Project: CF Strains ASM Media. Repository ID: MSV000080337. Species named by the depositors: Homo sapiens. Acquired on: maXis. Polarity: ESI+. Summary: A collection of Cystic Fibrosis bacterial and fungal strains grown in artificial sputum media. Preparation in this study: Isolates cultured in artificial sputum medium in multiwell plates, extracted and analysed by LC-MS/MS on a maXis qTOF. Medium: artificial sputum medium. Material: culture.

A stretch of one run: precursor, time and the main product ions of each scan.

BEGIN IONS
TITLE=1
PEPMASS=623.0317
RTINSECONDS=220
86.101 19
88.045 15
111.095 15
136.068 16
147.080 16
150.077 16
159.092 17
160.040 15
222.127 16
250.119 14
251.053 16
254.051 14
269.135 14
281.153 14
350.172 19
351.965 31
355.204 16
363.187 14
393.967 14
411.281 18
415.971 19
455.991 23
457.984 17
477.986 43
540.003 40
540.045 14
558.015 42
623.026 100
END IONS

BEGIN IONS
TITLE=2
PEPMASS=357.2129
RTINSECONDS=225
99.043 17
105.032 10
115.041 9
121.077 13
123.115 16
152.074 10
153.001 10
160.066 12
181.071 28
184.164 13
186.087 10
197.061 10
206.920 9
216.124 14
217.102 10
227.083 9
256.088 11
261.021 100
262.026 23
268.164 10
271.077 10
273.091 43
274.103 13
296.167 9
319.047 9
324.213 9
338.143 9
355.059 16
END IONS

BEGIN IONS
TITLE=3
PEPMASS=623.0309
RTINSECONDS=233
86.095 19
101.067 20
116.069 19
186.966 24
187.140 20
202.101 21
217.134 31
226.088 21
249.154 21
252.106 22
286.147 19
308.153 19
312.175 19
321.132 21
329.954 21
332.962 19
405.211 34
455.983 19
457.980 20
475.993 20
540.006 100
540.468 19
541.010 54
558.014 48
558.059 21
559.016 18
602.048 20
623.035 52
END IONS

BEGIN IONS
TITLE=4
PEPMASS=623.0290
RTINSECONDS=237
86.095 18
91.051 21
120.083 19
126.031 19
130.055 24
143.829 21
148.055 21
173.058 21
181.080 20
187.089 20
195.137 19
207.953 20
235.146 24
242.157 20
245.126 40
329.954 21
331.121 21
340.120 18
360.189 19
370.298 21
393.975 26
477.987 26
517.051 19
540.007 57
541.026 24
558.018 19
620.171 21
623.029 100
END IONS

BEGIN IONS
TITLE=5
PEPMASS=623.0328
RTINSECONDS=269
87.098 20
120.080 23
125.991 23
210.919 22
243.145 23
259.085 24
266.107 24
292.926 27
295.189 20
331.958 31
351.971 20
369.224 20
375.048 21
393.959 50
395.962 20
404.185 20
415.963 21
430.191 37
433.764 23
455.975 23
462.373 23
475.994 54
477.020 20
477.988 31
487.269 22
540.005 77
541.008 26
623.032 100
END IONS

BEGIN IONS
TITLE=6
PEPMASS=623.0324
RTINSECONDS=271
53.981 28
80.944 26
110.070 22
116.069 29
194.020 22
217.081 22
286.935 25
290.929 22
302.941 28
311.947 36
333.956 38
349.956 24
359.710 28
393.967 27
395.972 26
413.049 24
427.203 24
452.950 28
455.985 36
456.986 24
477.016 31
477.990 57
540.007 95
540.993 32
558.016 58
575.297 25
602.039 29
623.032 100
END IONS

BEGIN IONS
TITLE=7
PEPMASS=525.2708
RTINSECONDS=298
136.075 87
137.078 17
146.061 11
171.150 22
172.155 12
199.144 20
200.156 11
235.143 100
236.141 28
253.136 12
253.978 12
263.138 71
265.155 14
287.110 12
297.204 11
299.135 29
300.142 15
301.141 15
307.197 12
327.131 26
353.201 17
362.203 11
375.218 12
385.163 12
426.201 11
434.987 12
458.692 11
509.249 12
END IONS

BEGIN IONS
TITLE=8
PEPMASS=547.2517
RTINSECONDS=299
115.957 8
116.981 12
134.066 8
136.069 12
137.080 9
166.977 8
231.122 12
250.965 9
256.156 11
265.145 11
267.175 8
269.161 9
291.159 8
298.175 12
308.163 11
313.195 11
356.190 10
375.156 9
397.071 9
400.847 8
406.967 8
447.194 12
476.140 9
492.778 9
519.264 15
520.294 10
542.675 9
547.250 100
END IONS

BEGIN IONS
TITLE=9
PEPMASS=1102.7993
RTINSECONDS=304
131.118 4
173.071 4
212.910 5
379.036 4
381.117 4
427.215 5
433.140 4
443.268 4
478.768 4
481.948 4
538.910 5
540.916 16
541.918 5
542.643 5
542.908 30
543.907 5
559.718 5
560.898 30
561.902 20
562.894 100
563.897 24
564.891 30
565.894 8
566.893 4
580.885 4
658.236 5
1007.101 4
1071.992 6
END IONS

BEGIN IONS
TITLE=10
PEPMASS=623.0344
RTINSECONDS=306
123.995 36
146.001 31
212.933 28
213.921 28
245.936 26
267.946 29
270.984 26
331.950 49
333.949 33
352.942 32
353.945 47
371.964 27
425.988 26
427.844 26
455.990 33
477.991 64
502.093 33
516.321 27
540.006 100
551.962 27
558.023 53
562.883 29
578.874 29
584.881 60
588.349 28
602.005 28
621.444 26
623.030 100
END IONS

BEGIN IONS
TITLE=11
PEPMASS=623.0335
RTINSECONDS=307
167.999 41
183.117 20
185.166 20
215.147 24
228.984 22
234.172 24
269.115 27
330.998 20
331.965 20
333.954 27
351.997 20
353.961 33
386.186 22
393.982 40
438.006 24
455.989 21
465.259 20
477.994 58
538.017 27
540.007 69
541.006 30
558.013 33
574.182 20
582.881 20
584.877 28
585.881 26
621.340 20
623.028 100
END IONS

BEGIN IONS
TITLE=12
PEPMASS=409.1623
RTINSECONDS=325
91.066 12
107.086 12
109.101 16
135.081 13
135.120 16
145.045 13
157.087 10
176.091 16
209.076 10
209.148 9
215.068 15
228.061 13
233.033 16
260.861 10
268.991 12
278.984 10
297.019 12
299.102 14
299.126 10
319.062 12
319.154 13
336.132 13
355.180 11
359.198 11
363.111 13
377.239 11
406.266 15
409.160 100
END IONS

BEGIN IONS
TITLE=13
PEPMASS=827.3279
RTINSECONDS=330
106.962 10
129.100 10
157.085 16
159.117 14
198.128 11
212.991 11
219.089 12
221.047 10
253.054 9
283.123 12
299.123 12
305.090 12
333.085 11
405.973 12
425.155 100
426.155 26
427.162 11
441.249 15
504.778 10
526.771 11
590.786 12
630.286 12
644.185 10
669.196 12
669.926 10
729.729 11
732.879 11
783.981 11
END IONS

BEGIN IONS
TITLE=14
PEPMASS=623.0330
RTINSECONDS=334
118.088 14
183.940 18
199.148 17
206.966 17
263.184 20
285.946 15
330.984 14
333.147 16
353.950 17
382.978 14
391.986 15
413.980 26
442.084 15
455.976 33
475.989 19
477.985 16
478.986 18
488.942 16
493.979 15
496.966 15
540.000 59
541.003 15
558.018 22
559.007 14
567.277 19
601.103 17
621.418 100
623.032 80
END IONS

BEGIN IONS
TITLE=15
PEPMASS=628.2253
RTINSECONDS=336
121.027 15
170.949 15
189.109 11
242.287 15
263.136 10
276.912 13
279.163 12
313.093 11
321.998 9
323.012 12
367.271 14
409.163 73
410.168 10
434.954 11
497.201 10
529.114 12
531.279 16
538.142 12
569.842 11
570.098 14
570.267 100
571.266 48
572.264 10
573.268 12
582.145 13
584.248 10
586.228 13
591.173 11
END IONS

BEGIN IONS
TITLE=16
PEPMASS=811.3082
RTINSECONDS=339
246.825 2
372.949 2
388.184 2
409.162 7
410.174 3
424.102 2
425.135 100
425.262 3
425.914 2
426.138 29
427.135 12
428.144 2
END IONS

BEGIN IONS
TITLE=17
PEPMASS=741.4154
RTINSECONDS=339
91.901 6
185.009 6
192.839 7
263.174 6
267.149 6
282.056 8
351.206 6
353.240 6
355.238 9
356.231 8
356.257 8
357.222 7
358.177 11
387.177 7
389.227 7
393.202 7
408.882 7
409.162 100
410.166 37
411.156 8
412.221 8
425.143 7
427.166 8
431.144 6
542.013 9
542.670 6
594.168 5
675.013 6
END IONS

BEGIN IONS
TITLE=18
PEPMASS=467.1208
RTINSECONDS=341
101.059 13
114.096 12
133.065 34
143.010 11
151.967 12
161.011 11
174.061 10
175.954 12
201.162 14
202.113 18
220.176 10
236.034 13
261.008 9
289.097 10
290.105 11
319.115 9
337.212 14
389.216 11
409.160 100
409.219 30
410.163 33
411.168 10
414.003 10
416.263 11
419.196 9
426.320 10
432.259 10
449.307 14
END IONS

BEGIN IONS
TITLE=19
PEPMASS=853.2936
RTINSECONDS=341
52.056 11
129.057 9
159.075 8
225.855 11
267.118 7
297.132 11
346.651 6
359.149 7
387.176 16
393.956 6
407.168 6
409.163 100
410.164 35
411.168 12
430.191 6
453.983 7
465.281 7
469.098 9
469.181 8
470.186 8
477.260 8
481.106 8
482.123 9
547.051 7
553.074 7
675.046 8
743.920 7
809.436 7
END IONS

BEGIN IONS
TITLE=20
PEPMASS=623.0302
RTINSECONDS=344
114.030 23
148.089 30
201.133 21
205.188 21
232.921 42
246.092 23
249.899 28
260.097 25
265.942 26
286.097 28
309.956 25
374.014 28
381.075 25
382.010 24
388.961 27
391.990 26
393.969 47
409.160 73
410.164 24
413.976 23
495.991 29
540.004 100
542.039 22
558.027 63
559.024 34
619.425 22
621.176 22
623.032 79
END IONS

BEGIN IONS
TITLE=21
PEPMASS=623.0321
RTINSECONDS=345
131.000 29
176.065 34
181.096 34
186.964 34
247.873 29
288.949 34
295.224 30
311.972 33
324.213 34
333.946 43
353.949 35
390.987 47
393.976 39
398.185 41
409.163 72
415.974 45
417.952 36
455.987 48
475.992 45
477.982 33
518.818 31
540.008 68
540.173 32
541.012 39
558.013 57
566.029 31
621.426 37
623.030 100
END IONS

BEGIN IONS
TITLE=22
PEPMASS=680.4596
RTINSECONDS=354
257.083 71
274.968 80
299.175 93
307.006 59
307.173 69
328.188 84
360.669 90
377.115 72
378.978 85
394.003 66
405.317 100
425.168 92
437.201 61
454.030 62
468.330 57
471.044 77
472.966 66
476.926 74
477.290 75
492.999 80
497.215 100
514.949 59
529.110 64
566.123 57
607.402 71
646.210 66
647.019 82
680.460 75
END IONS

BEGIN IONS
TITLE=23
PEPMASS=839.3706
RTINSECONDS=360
128.122 16
129.102 11
132.982 11
142.120 14
150.138 19
151.013 16
201.946 12
235.140 10
315.094 12
374.241 11
389.863 12
409.174 10
410.182 21
448.246 10
453.185 100
454.192 48
469.126 11
471.117 11
490.148 10
541.088 11
579.510 13
592.987 14
634.260 13
640.321 11
697.498 12
729.353 13
770.928 11
797.418 11
END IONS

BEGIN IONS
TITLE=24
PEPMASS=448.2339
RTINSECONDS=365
105.069 11
107.084 8
119.080 5
120.093 10
133.064 100
134.072 9
135.070 10
159.064 6
175.015 10
184.072 7
199.100 8
202.981 10
203.103 8
205.083 8
279.170 7
281.133 8
304.278 7
311.165 10
331.118 9
332.132 9
338.908 5
357.208 6
368.026 8
371.251 8
409.047 6
409.171 10
410.270 5
445.246 6
END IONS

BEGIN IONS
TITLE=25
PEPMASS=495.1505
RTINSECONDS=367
84.082 8
97.102 10
124.108 10
124.995 8
132.071 7
162.054 6
184.072 7
202.110 7
217.990 8
221.115 9
261.137 6
267.154 7
273.141 8
303.131 8
303.173 12
304.125 6
323.208 8
356.284 6
365.179 8
399.022 6
402.257 7
412.250 9
421.263 6
437.195 100
438.193 39
438.264 7
439.195 9
445.028 9
END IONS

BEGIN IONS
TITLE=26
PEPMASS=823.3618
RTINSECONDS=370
101.065 8
123.120 7
135.115 7
155.105 9
184.067 5
185.878 8
239.132 8
247.094 8
260.983 6
274.839 5
325.270 10
372.873 7
386.948 6
409.244 8
410.266 9
435.431 5
436.148 6
437.192 100
438.199 41
439.199 15
605.492 6
613.905 7
637.086 8
694.383 6
698.958 6
714.765 6
774.027 5
784.169 9
END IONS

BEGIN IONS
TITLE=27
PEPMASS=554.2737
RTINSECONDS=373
103.092 10
140.068 6
145.047 10
166.928 8
169.015 13
172.039 8
178.104 9
188.088 7
307.766 8
313.353 8
339.032 8
352.922 8
354.946 8
365.106 6
370.107 11
371.040 8
403.218 9
414.197 10
423.223 8
437.194 20
458.228 8
469.268 9
483.193 8
492.143 7
515.942 8
530.198 7
534.280 7
554.275 100
END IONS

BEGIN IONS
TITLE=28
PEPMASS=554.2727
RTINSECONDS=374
66.936 5
73.020 5
121.084 4
157.120 4
184.077 4
201.111 3
211.032 5
280.110 4
280.150 3
308.156 3
313.205 4
332.943 4
342.198 4
343.748 4
350.068 4
357.918 4
378.088 4
379.208 4
420.866 4
421.034 4
423.190 4
456.205 4
469.117 4
483.216 5
526.275 7
527.284 4
551.705 4
554.273 100
END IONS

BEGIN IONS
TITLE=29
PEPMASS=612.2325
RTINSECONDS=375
119.089 15
141.117 10
168.009 10
189.092 8
194.117 12
212.160 10
233.124 11
255.130 9
273.161 13
280.153 8
300.155 9
305.100 13
323.201 11
368.033 8
371.052 9
387.019 9
414.258 11
425.397 8
428.918 10
437.191 16
470.979 11
505.989 8
554.274 100
555.278 14
556.282 10
558.228 10
569.078 11
606.231 9
END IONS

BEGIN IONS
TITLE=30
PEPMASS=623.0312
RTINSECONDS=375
123.993 26
124.123 30
146.983 23
179.103 24
243.945 27
258.168 26
266.931 23
289.934 26
318.199 33
324.134 28
340.259 22
341.246 28
366.194 23
366.829 27
367.259 25
414.055 41
432.710 25
477.990 81
526.274 23
526.684 23
540.004 74
541.012 23
554.275 36
555.273 24
555.348 23
558.019 50
576.308 27
623.027 100
END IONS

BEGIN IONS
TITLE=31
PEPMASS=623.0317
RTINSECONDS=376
149.007 40
168.063 29
206.963 27
215.123 45
241.131 27
287.949 38
320.715 35
353.968 28
384.204 32
391.970 29
393.967 28
394.982 32
395.963 30
396.232 27
413.986 49
415.973 36
472.961 27
477.989 71
482.957 42
537.893 36
540.006 66
542.018 31
554.265 27
558.010 62
580.420 31
620.364 33
621.216 36
623.025 100
END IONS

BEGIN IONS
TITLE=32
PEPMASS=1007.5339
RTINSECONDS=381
104.105 5
125.002 6
126.878 7
128.101 5
204.090 7
332.204 5
371.148 6
394.206 6
466.274 6
467.294 5
477.051 6
493.283 9
494.275 7
495.301 6
498.332 5
515.262 100
516.265 47
517.259 12
518.294 7
657.181 7
827.960 6
865.065 5
867.094 5
868.043 5
873.904 5
874.356 5
943.992 8
946.680 6
END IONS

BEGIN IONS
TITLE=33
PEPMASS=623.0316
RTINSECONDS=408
125.989 26
138.052 21
184.077 25
226.976 27
257.166 28
295.169 22
298.086 25
331.997 32
333.012 23
351.957 25
370.160 23
373.956 40
422.209 24
429.993 23
434.001 26
440.297 22
447.164 20
455.987 37
477.991 30
478.972 28
479.220 26
495.018 26
498.345 21
540.002 100
541.005 25
558.001 29
620.352 31
623.025 74
END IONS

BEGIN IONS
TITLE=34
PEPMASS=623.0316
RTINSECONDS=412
80.948 42
128.063 28
142.948 28
149.090 31
164.931 25
182.815 26
186.076 26
194.117 27
208.972 27
274.931 27
291.927 29
332.204 35
365.962 26
395.947 30
435.987 27
445.260 26
457.986 36
475.999 48
477.988 48
478.999 27
481.311 30
497.006 25
524.293 28
540.005 100
540.085 28
558.014 33
621.381 28
623.029 81
END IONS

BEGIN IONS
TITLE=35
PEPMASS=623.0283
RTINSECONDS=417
123.012 27
146.966 34
247.929 38
270.019 25
270.980 24
283.021 41
291.112 29
309.954 27
331.956 32
341.311 33
377.204 31
393.969 39
395.971 28
396.315 29
456.337 26
456.999 30
475.999 47
477.987 54
482.249 25
489.026 30
496.000 27
504.090 29
524.288 27
537.801 30
540.002 100
558.015 43
621.408 46
623.032 74
END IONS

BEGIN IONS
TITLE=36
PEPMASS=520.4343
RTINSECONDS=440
92.067 17
95.130 10
111.049 13
119.049 19
125.000 12
140.066 12
166.064 16
184.074 63
218.075 9
242.284 100
243.292 28
244.297 15
249.111 10
259.236 10
262.137 11
263.203 11
267.162 13
279.140 12
289.324 12
299.199 10
316.122 17
319.279 12
381.381 10
393.093 11
393.388 16
397.190 12
465.234 10
506.374 14
END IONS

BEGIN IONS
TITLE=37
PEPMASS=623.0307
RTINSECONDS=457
184.069 19
190.009 16
205.986 18
249.039 19
251.718 21
264.272 19
267.933 19
289.942 16
319.175 16
321.245 17
331.965 32
351.964 19
352.020 17
369.920 16
391.986 20
455.988 31
457.992 18
463.199 16
477.992 39
478.037 16
490.540 20
508.389 19
512.300 16
540.001 100
558.019 41
559.032 21
566.326 24
623.034 69
END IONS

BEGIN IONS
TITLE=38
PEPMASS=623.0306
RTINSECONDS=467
126.056 51
185.136 68
188.961 48
198.971 59
225.965 55
229.138 52
246.929 54
266.286 56
286.999 59
290.089 75
330.019 49
341.232 53
341.305 55
350.957 64
373.964 48
393.977 49
399.288 52
411.991 59
413.973 82
477.992 100
511.162 56
540.013 98
558.007 75
620.438 64
621.403 96
621.484 58
621.521 59
623.032 98
END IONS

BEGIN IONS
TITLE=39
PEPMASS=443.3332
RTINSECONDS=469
118.063 15
129.114 11
133.064 13
136.069 8
164.929 11
186.095 8
196.082 8
207.028 10
241.097 13
283.261 26
284.073 12
284.267 18
289.686 8
300.286 15
341.326 7
342.330 7
358.328 8
366.327 7
379.311 10
398.304 6
399.153 12
399.229 7
400.246 10
438.002 7
440.414 8
440.468 8
441.286 7
443.332 100
END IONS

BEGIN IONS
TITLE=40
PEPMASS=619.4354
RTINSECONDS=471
94.084 21
119.106 25
162.013 17
185.079 19
222.103 22
235.128 17
248.988 19
286.319 16
321.231 31
339.262 18
374.729 17
375.958 19
381.458 22
390.165 17
413.966 16
415.981 40
419.396 21
455.996 23
457.297 24
477.003 17
477.993 25
481.387 22
498.003 19
501.300 21
540.010 17
565.134 19
604.118 21
619.437 100
END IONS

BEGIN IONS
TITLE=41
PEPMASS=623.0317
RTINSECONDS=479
134.091 26
159.077 20
179.039 20
184.075 20
199.153 26
227.120 29
234.075 20
268.841 31
290.918 23
291.943 25
329.312 21
331.947 24
334.825 20
339.286 25
452.405 24
455.999 20
465.225 25
480.038 21
494.010 25
527.232 20
540.011 52
541.010 28
558.005 45
559.041 22
559.309 21
602.014 26
621.396 27
623.029 100
END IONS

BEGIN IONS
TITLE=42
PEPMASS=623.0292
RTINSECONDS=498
162.056 31
184.075 36
206.054 30
293.201 30
293.242 37
296.262 30
321.174 27
322.347 28
346.255 31
351.959 35
367.240 34
369.228 31
393.960 32
413.966 28
416.981 45
418.993 34
439.430 33
453.415 27
455.985 28
475.997 29
477.989 41
493.237 29
494.019 29
497.279 45
540.006 100
541.017 30
565.101 31
623.034 70
END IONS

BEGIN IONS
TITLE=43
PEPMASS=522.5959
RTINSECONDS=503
156.985 10
175.035 9
184.072 10
193.118 12
213.017 10
215.079 12
251.167 8
264.267 10
270.310 14
271.321 13
284.294 12
286.178 10
340.087 11
353.281 7
357.335 8
362.305 12
383.352 12
405.217 11
428.251 14
432.028 8
432.189 11
459.975 9
472.287 10
479.251 7
487.335 8
519.429 10
520.262 24
522.598 100
END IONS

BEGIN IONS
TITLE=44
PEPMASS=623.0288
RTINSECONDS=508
104.071 43
106.052 33
184.075 100
184.104 41
245.933 39
257.954 40
264.262 32
267.952 31
270.316 36
272.140 35
289.206 38
293.235 37
339.299 37
414.076 36
437.412 33
476.025 33
477.978 34
480.213 34
540.004 92
541.020 47
550.287 31
558.019 55
577.359 32
619.503 31
620.250 33
620.681 31
621.408 40
623.028 31
END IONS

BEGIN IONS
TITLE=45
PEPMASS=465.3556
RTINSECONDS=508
81.068 15
85.063 14
97.071 20
102.087 15
124.121 18
125.089 12
139.075 16
158.934 13
166.923 11
184.945 26
186.087 16
214.247 22
227.177 19
233.251 16
240.265 15
242.276 15
250.043 13
281.049 11
311.291 62
311.344 16
312.299 14
328.316 26
334.287 14
354.223 14
368.351 52
369.359 14
445.195 12
465.356 100
END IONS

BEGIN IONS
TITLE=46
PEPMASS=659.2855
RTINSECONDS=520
144.065 10
155.110 7
166.064 10
179.116 7
184.069 15
184.890 7
233.075 9
252.264 7
264.281 8
266.217 7
304.156 7
350.302 11
373.099 8
379.249 6
394.082 6
399.336 7
418.745 7
456.337 7
495.266 7
518.568 6
520.512 6
537.128 11
547.004 8
558.083 7
583.262 7
619.399 6
639.314 9
659.289 100
END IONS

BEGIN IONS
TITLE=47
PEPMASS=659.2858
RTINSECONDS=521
96.043 9
137.056 8
147.046 6
177.214 8
184.071 6
185.047 11
241.199 6
264.265 13
293.218 7
300.996 7
302.139 9
338.271 8
380.279 10
384.333 7
392.166 10
396.117 6
521.460 7
534.978 6
551.326 9
582.231 7
583.249 9
584.246 7
638.302 10
639.299 13
640.316 13
643.474 7
653.283 8
659.286 100
END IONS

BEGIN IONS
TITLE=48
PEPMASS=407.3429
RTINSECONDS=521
82.062 10
98.981 10
116.991 12
123.091 8
125.003 11
133.062 9
169.075 13
182.079 25
183.086 8
184.074 49
185.074 17
187.968 10
189.226 8
192.210 12
195.085 8
209.110 7
218.131 9
251.044 9
252.015 8
263.242 10
264.267 37
264.327 7
265.275 12
266.266 10
304.250 8
318.313 11
343.033 8
407.341 100
END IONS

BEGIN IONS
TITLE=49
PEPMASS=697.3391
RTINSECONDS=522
115.073 8
176.073 7
184.073 17
209.110 7
226.135 6
270.320 8
283.106 6
286.322 10
292.300 9
311.294 7
353.262 6
369.166 7
393.077 8
440.064 8
457.288 8
513.375 7
519.247 8
581.248 12
581.320 8
588.980 8
597.817 8
617.525 9
637.304 10
638.310 7
659.286 100
660.287 20
693.550 6
694.420 9
END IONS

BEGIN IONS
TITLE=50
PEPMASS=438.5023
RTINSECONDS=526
109.101 18
110.102 12
144.089 6
158.979 15
164.934 9
185.992 10
187.195 16
210.109 6
242.287 15
252.990 7
278.171 6
299.274 14
323.129 11
326.294 12
335.120 7
351.203 8
379.233 9
379.334 11
381.202 8
408.854 6
427.445 7
436.182 10
436.377 8
438.500 100
END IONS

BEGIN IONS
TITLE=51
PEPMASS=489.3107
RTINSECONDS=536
171.123 13
184.072 11
197.125 9
213.116 10
245.123 13
251.047 8
259.232 11
283.062 10
301.206 21
322.354 10
369.274 8
379.156 13
403.210 5
418.224 8
420.381 12
424.266 9
444.340 7
455.331 12
457.182 13
461.271 8
471.277 7
472.291 8
486.528 6
487.225 9
487.327 8
487.364 15
489.310 100
END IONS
